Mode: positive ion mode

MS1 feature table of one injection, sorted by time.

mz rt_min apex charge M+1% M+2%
686.455 15.11 1.3e1 - - -
543.161 15.12 6.6e1 - - -
182.960 15.12 5.8e1 - - -
534.461 15.12 4.3e1 - - -
568.542 15.12 2.9e1 - - -
1013.442 15.12 2.5e1 - - -
664.609 15.12 2.0e1 - - -
530.203 15.12 1.7e1 - - -
704.661 15.12 1.6e1 - - -
284.900 15.13 4.1e1 - - -
512.478 15.13 3.5e1 - - -
606.540 15.13 3.4e1 1 62 -
117.968 15.13 2.8e1 - - -
146.984 15.13 2.1e1 - - -
484.452 15.13 1.9e1 - - -
686.599 15.13 1.4e1 - - -
100.016 15.14 6.2e1 - - -
542.177 15.14 5.4e1 - - -
145.957 15.14 5.2e1 - - -
636.583 15.14 4.3e1 - - -
540.509 15.14 4.0e1 - - -
100.965 15.14 3.0e1 - - -
662.613 15.14 2.4e1 - - -
709.066 15.14 1.6e1 - - -
545.140 15.14 1.6e1 - - -
102.512 15.14 1.5e1 - - -
711.080 15.14 1.4e1 - - -
552.513 15.15 4.4e1 - - -
641.081 15.15 2.6e1 - - -
113.972 15.15 2.1e1 - - -
113.520 15.15 1.6e1 - - -
634.570 15.15 3.5e1 1 59 -
650.605 15.15 3.1e1 - - -
684.586 15.15 2.1e1 - - -
470.434 15.15 2.0e1 - - -
992.475 15.15 1.7e1 - - -
601.494 15.15 1.4e1 - - -
467.247 15.16 6.6e1 - - -
101.511 15.16 4.6e1 - - -
560.477 15.16 3.0e1 - - -
638.577 15.16 2.2e1 - - -
702.616 15.16 1.8e1 - - -
101.014 15.17 3.9e1 - - -
620.558 15.17 3.4e1 - - -
453.753 15.17 2.9e1 - - -
565.508 15.17 2.2e1 - - -
609.156 15.17 1.8e1 - - -
337.255 15.17 1.6e1 - - -
584.193 15.17 1.6e1 - - -
594.541 15.18 4.4e1 - - -
548.475 15.18 4.1e1 - - -
604.531 15.18 3.9e1 - - -
273.161 15.18 1.3e1 - - -
611.597 15.18 1.2e1 - - -
529.211 15.19 6.3e1 - - -
538.501 15.19 5.4e1 - - -
580.538 15.19 5.2e1 - - -
165.989 15.19 4.5e1 - - -
622.577 15.19 3.9e1 - - -
313.894 15.19 1.9e1 - - -
485.257 15.20 5.1e1 - - -
302.967 15.20 4.2e1 - - -
138.980 15.20 3.7e1 - - -
516.313 15.20 2.8e1 - - -
532.456 15.20 2.8e1 - - -
642.533 15.20 2.6e1 - - -
615.511 15.20 2.5e1 - - -
967.474 15.20 1.6e1 - - -
538.162 15.20 1.5e1 - - -
522.464 15.20 4.8e1 - - -
480.418 15.20 3.2e1 - - -
630.547 15.20 2.6e1 - - -
586.494 15.20 2.2e1 - - -
647.579 15.20 2.2e1 - - -
167.985 15.20 1.6e1 - - -
244.881 15.20 1.4e1 - - -
546.469 15.21 3.4e1 - - -
632.554 15.21 2.9e1 - - -
715.147 15.21 2.3e1 - - -
544.152 15.21 2.1e1 - - -
511.463 15.21 2.0e1 - - -
535.458 15.21 2.0e1 - - -
562.494 15.22 5.2e1 - - -
566.514 15.22 4.4e1 - - -
554.528 15.22 4.1e1 - - -
664.601 15.22 2.4e1 - - -
186.978 15.23 6.4e1 - - -
564.509 15.23 4.8e1 - - -
596.557 15.23 4.7e1 1 43 -
576.500 15.23 4.1e1 1 45 -
520.451 15.23 3.3e1 - - -
687.075 15.23 1.6e1 - - -
101.965 15.23 1.5e1 - - -
165.993 15.24 4.7e1 - - -
145.953 15.24 4.6e1 - - -
580.159 15.24 2.8e1 - - -
241.884 15.24 2.2e1 - - -
700.605 15.24 1.5e1 - - -
113.969 15.24 1.5e1 - - -
552.502 15.25 5.6e1 - - -
